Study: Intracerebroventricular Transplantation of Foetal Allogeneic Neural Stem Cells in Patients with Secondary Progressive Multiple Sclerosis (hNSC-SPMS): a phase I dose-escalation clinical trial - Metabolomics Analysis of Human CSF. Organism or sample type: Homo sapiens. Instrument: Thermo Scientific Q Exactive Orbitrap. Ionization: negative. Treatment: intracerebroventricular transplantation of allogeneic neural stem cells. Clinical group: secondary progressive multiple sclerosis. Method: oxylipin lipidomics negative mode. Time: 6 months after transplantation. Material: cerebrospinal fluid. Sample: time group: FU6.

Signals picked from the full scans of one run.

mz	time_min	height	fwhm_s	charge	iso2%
613.5419	5.52	2.8e4	3	-	-
583.0277	5.54	2.9e4	2	1	-
352.2859	5.54	2.4e4	2	-	-
613.0763	5.54	3.1e5	2	1	35
497.0931	5.54	1.5e5	13	-	-
297.2438	5.54	9.0e4	5	1	-
499.0900	5.54	8.2e4	7	-	-
649.0546	5.54	7.3e4	2	1	63
432.0328	5.54	6.7e4	8	-	-
655.0685	5.54	5.0e4	3	1	43
433.0299	5.54	4.2e4	8	-	-
659.0829	5.54	3.6e4	2	1	-
717.4439	5.54	2.8e4	5	1	-
703.1081	5.54	2.1e4	2	-	-
282.9949	5.55	9.8e4	5	-	-
138.0549	5.55	2.6e4	15	-	-
523.0263	5.55	2.1e4	2	-	-
641.1077	5.56	6.6e4	4	1	-
740.1219	5.56	4.2e4	2	-	-
770.1334	5.56	3.5e4	2	1	40
776.1854	5.56	3.4e4	2	-	-
388.0976	5.56	2.6e4	5	-	-
565.0164	5.56	2.6e4	4	-	-
490.9966	5.57	3.2e5	3	1	29
739.0877	5.57	2.4e5	2	1	40
557.0598	5.57	2.1e5	2	1	59
785.0934	5.57	1.3e5	2	1	38
723.1279	5.57	8.1e4	2	1	42
649.0346	5.57	7.2e4	1	1	-
447.0824	5.57	6.6e4	1	1	-
755.1333	5.57	6.2e4	2	1	40
457.3175	5.57	5.9e4	3	-	-
722.1308	5.57	5.5e4	2	-	-
741.1213	5.57	3.2e4	2	1	-
761.1327	5.57	3.0e5	2	1	48
734.0964	5.57	1.6e5	2	1	43
240.0636	5.57	8.2e4	3	-	-
611.1150	5.57	7.8e4	3	1	30
759.1149	5.57	5.6e4	2	1	-
775.1475	5.57	5.1e4	3	1	52
525.0787	5.57	4.2e4	2	-	-
163.0606	5.57	3.5e4	3	-	-
627.0557	5.57	2.9e4	3	-	-
748.1468	5.57	2.7e4	2	-	-
747.1175	5.57	2.2e4	2	-	-
628.0565	5.57	2.1e4	2	-	-
658.0483	5.58	5.6e4	3	-	-
659.0495	5.58	4.1e4	3	-	-
775.1843	5.58	3.1e4	3	-	-
657.0471	5.58	7.9e4	3	-	-
127.0369	5.58	2.4e4	1	-	-
625.1305	5.58	2.1e4	3	-	-
242.1759	5.59	3.2e4	2	-	-
537.1141	5.60	2.9e5	2	1	35
269.2124	5.60	9.4e4	11	-	-
451.0586	5.60	7.9e4	2	-	-
627.1464	5.60	6.7e4	2	1	-
429.1952	5.60	6.6e4	2	1	-
523.0617	5.60	6.5e4	2	-	-
463.2341	5.60	6.3e4	7	-	-
583.1192	5.60	6.3e4	2	1	-
595.1014	5.60	6.2e4	2	-	-
519.1033	5.60	5.5e4	2	-	-
510.0103	5.60	4.1e4	3	-	-
474.1921	5.60	4.0e4	2	-	-
475.1601	5.60	4.0e4	2	-	-
511.0071	5.60	3.6e4	1	-	-
645.0667	5.60	3.0e4	1	-	-
311.2018	5.60	2.9e4	9	-	-
230.9451	5.60	2.5e4	1	-	-
565.1091	5.60	2.3e4	1	-	-
503.1496	5.60	2.1e4	1	-	-
473.2823	5.60	2.3e5	3	1	-
573.0909	5.60	1.1e5	2	1	59
421.0298	5.60	9.0e4	2	-	-
407.2651	5.60	8.3e4	3	-	-
667.5331	5.60	7.7e4	2	1	-
511.2338	5.60	6.8e4	18	-	-
199.1333	5.60	4.1e4	15	-	-
383.1024	5.60	3.8e4	1	-	-
729.0861	5.60	3.2e4	3	-	-
506.1497	5.60	3.1e4	3	-	-
727.0854	5.61	7.5e4	1	-	-
376.0247	5.61	6.9e4	3	-	-
145.0495	5.61	6.7e4	3	-	-
143.0452	5.61	6.2e4	18	-	-
253.2171	5.61	2.6e5	2	-	-
725.0873	5.61	9.2e4	2	-	-
101.9324	5.61	4.8e4	4	-	-
112.9843	5.62	2.7e5	7	-	-
378.2758	5.62	1.0e5	1	-	-
323.2205	5.62	8.8e4	3	-	-
326.1877	5.62	8.5e4	23	-	-
241.2170	5.62	7.3e4	4	-	-
266.9627	5.62	5.6e4	2	-	-
375.0244	5.62	2.7e5	4	-	-
461.3858	5.62	1.5e5	3	-	-
639.1272	5.62	1.5e5	3	-	-
357.0133	5.62	1.5e5	3	-	-
284.9744	5.62	1.4e5	2	-	-
